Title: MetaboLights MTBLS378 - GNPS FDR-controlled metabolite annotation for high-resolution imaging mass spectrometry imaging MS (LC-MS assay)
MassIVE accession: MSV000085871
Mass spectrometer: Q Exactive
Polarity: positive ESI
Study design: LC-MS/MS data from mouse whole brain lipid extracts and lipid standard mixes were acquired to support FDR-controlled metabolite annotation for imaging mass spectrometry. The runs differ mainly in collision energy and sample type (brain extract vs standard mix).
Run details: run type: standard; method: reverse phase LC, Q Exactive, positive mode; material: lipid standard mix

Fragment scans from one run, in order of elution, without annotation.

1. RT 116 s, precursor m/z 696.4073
strong (>30%): 184.073
medium (5-30%): 86.097 125.000 696.408
weak (<5%): 185.077

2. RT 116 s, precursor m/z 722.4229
strong (>30%): 184.073
medium (5-30%): 86.097 722.423
weak (<5%): 125.000 704.413

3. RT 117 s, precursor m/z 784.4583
strong (>30%): 184.073
medium (5-30%): 86.097
weak (<5%): 125.000

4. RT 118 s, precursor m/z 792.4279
strong (>30%): 184.073
medium (5-30%): 86.097 792.430
weak (<5%): 125.000

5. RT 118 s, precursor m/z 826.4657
strong (>30%): 184.073
medium (5-30%): 86.097
weak (<5%): 125.000

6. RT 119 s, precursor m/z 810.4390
strong (>30%): 184.073
medium (5-30%): 86.097 810.441
weak (<5%): 125.000

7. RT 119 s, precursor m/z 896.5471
strong (>30%): 184.073 896.551
medium (5-30%): 86.097
weak (<5%): 125.000

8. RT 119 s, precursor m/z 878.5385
strong (>30%): 184.073 878.540
medium (5-30%): 86.097
weak (<5%): 125.000 860.527

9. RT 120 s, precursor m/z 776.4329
strong (>30%): 184.073
medium (5-30%): 86.097 776.433
weak (<5%): 125.000

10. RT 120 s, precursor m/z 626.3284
strong (>30%): 184.073 626.330
medium (5-30%): 86.097
weak (<5%): 125.000 185.078

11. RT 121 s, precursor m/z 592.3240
strong (>30%): 184.073 592.326
medium (5-30%): 86.097
weak (<5%): 125.000

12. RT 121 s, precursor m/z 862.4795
strong (>30%): 184.073
medium (5-30%): 86.097 862.491
weak (<5%): 104.107 125.000

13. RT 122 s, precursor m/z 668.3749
strong (>30%): 184.073
medium (5-30%): 86.097 668.374
weak (<5%): 125.000

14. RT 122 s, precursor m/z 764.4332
strong (>30%): 184.073
medium (5-30%): 86.097 764.433
weak (<5%): 125.000

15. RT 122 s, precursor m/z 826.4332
strong (>30%): 184.073
medium (5-30%): 86.097
weak (<5%): 125.000

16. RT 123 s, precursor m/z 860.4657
strong (>30%): 184.073
medium (5-30%): 86.097 860.472
weak (<5%): 125.000

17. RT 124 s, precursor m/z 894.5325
strong (>30%): 184.073 894.535
medium (5-30%): 86.097 125.000
weak (<5%): 104.107

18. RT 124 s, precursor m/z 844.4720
strong (>30%): 184.073 844.471
medium (5-30%): 86.097 125.000
weak (<5%): 104.108 661.406

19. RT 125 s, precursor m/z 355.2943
strong (>30%): 355.296
medium (5-30%): 69.045 184.074 197.165 323.268
weak (<5%): 113.117 323.232

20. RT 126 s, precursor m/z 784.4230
strong (>30%): 184.073
medium (5-30%): 86.097
weak (<5%): 125.000

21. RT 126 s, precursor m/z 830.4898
strong (>30%): 184.073
medium (5-30%): 86.097 830.486
weak (<5%): 125.000 185.077

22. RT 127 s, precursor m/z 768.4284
strong (>30%): 184.073
medium (5-30%): 86.097 768.430
weak (<5%): 125.000

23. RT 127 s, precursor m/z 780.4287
strong (>30%): 184.073
medium (5-30%): 86.097
weak (<5%): 125.000

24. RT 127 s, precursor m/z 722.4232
strong (>30%): 184.073
medium (5-30%): 86.097 722.423
weak (<5%): 125.000 704.413

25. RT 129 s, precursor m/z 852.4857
strong (>30%): 184.073
medium (5-30%): 86.097 852.494
weak (<5%): 125.000

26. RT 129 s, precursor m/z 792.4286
strong (>30%): 184.073
medium (5-30%): 86.097 125.000 792.431

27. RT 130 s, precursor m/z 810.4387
strong (>30%): 184.073
medium (5-30%): 86.097 810.445
weak (<5%): 125.000

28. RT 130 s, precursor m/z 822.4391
strong (>30%): 184.073
medium (5-30%): 86.097 822.444
weak (<5%): 71.945 125.000

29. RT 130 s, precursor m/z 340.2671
strong (>30%): 340.267
medium (5-30%): 69.046 184.072 242.158
weak (<5%): 70.049 167.154 181.781 184.172 241.154 322.006

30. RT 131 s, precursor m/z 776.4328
strong (>30%): 184.073 776.434
medium (5-30%): 86.097 125.000

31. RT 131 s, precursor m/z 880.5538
strong (>30%): 184.073
medium (5-30%): 86.097 125.000 880.558
weak (<5%): 862.532

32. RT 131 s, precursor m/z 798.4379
strong (>30%): 184.073
medium (5-30%): 71.002 86.097
weak (<5%): 125.000

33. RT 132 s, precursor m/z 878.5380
strong (>30%): 184.073 878.539
medium (5-30%): 86.097
weak (<5%): 125.000 860.531

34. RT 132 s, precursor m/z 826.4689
strong (>30%): 184.073
medium (5-30%): 86.097
weak (<5%): 125.000

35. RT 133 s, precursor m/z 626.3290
strong (>30%): 184.073 626.332
medium (5-30%): 71.039 86.097
weak (<5%): 104.108 185.077

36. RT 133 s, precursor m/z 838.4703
strong (>30%): 184.073
medium (5-30%): 86.097
weak (<5%): 104.107

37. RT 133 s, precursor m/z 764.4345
strong (>30%): 184.073
medium (5-30%): 86.097 764.434
weak (<5%): 125.000

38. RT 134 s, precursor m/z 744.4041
strong (>30%): 184.073 744.404
medium (5-30%): 86.097 227.127 335.218 561.339
weak (<5%): 125.000 146.982 185.078

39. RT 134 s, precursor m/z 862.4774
strong (>30%): 184.073
medium (5-30%): 86.097
weak (<5%): 104.108 125.000 591.332

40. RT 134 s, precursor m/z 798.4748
strong (>30%): 184.073
medium (5-30%): 86.097 798.468
weak (<5%): 125.000 185.076

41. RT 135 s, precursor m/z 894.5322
strong (>30%): 184.073 894.535
medium (5-30%): 86.097
weak (<5%): 125.000

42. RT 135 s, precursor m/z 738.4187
strong (>30%): 184.073
medium (5-30%): 86.097 738.419
weak (<5%): 104.107 125.000

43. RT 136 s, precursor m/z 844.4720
strong (>30%): 184.073 844.471
medium (5-30%): 86.097
weak (<5%): 104.108 125.000

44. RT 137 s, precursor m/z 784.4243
strong (>30%): 184.073
medium (5-30%): 86.097
weak (<5%): 125.000

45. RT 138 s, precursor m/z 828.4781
strong (>30%): 184.073
medium (5-30%): 86.097 185.077

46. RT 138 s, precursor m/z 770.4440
strong (>30%): 184.073
medium (5-30%): 86.097 770.442
weak (<5%): 125.000

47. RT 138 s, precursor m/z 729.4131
strong (>30%): 184.073
medium (5-30%): 86.097 729.406
weak (<5%): 125.000 185.077 723.771

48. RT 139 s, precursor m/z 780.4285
strong (>30%): 184.073
medium (5-30%): 86.097
weak (<5%): 125.000 185.077

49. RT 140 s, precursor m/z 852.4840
strong (>30%): 184.073
medium (5-30%): 86.097 852.487

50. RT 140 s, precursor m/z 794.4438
strong (>30%): 184.073
medium (5-30%): 86.097 794.444
weak (<5%): 125.000

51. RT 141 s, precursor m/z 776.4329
strong (>30%): 184.073
medium (5-30%): 86.097 776.433
weak (<5%): 125.000

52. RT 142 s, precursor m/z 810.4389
strong (>30%): 184.073
medium (5-30%): 86.097 810.446
weak (<5%): 125.000

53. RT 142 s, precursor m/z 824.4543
strong (>30%): 184.073
medium (5-30%): 71.037 86.097 824.454
weak (<5%): 125.000

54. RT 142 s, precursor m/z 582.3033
strong (>30%): 184.073 582.302
medium (5-30%): 86.097
weak (<5%): 125.000

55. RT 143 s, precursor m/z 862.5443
strong (>30%): 184.073
medium (5-30%): 71.096 86.097 862.532
weak (<5%): 125.000

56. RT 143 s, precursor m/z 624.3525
strong (>30%): 184.073
medium (5-30%): 86.097 624.350

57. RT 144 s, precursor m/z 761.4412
strong (>30%): 184.073
medium (5-30%): 86.097 125.000 185.077
weak (<5%): 146.982 490.247

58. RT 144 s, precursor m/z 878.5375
strong (>30%): 184.073 878.537
medium (5-30%): 86.097 125.000
weak (<5%): 71.090 860.535

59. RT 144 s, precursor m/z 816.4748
strong (>30%): 184.073
medium (5-30%): 86.097
weak (<5%): 104.108

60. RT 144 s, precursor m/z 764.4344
strong (>30%): 184.073
medium (5-30%): 86.097 764.434
weak (<5%): 125.000
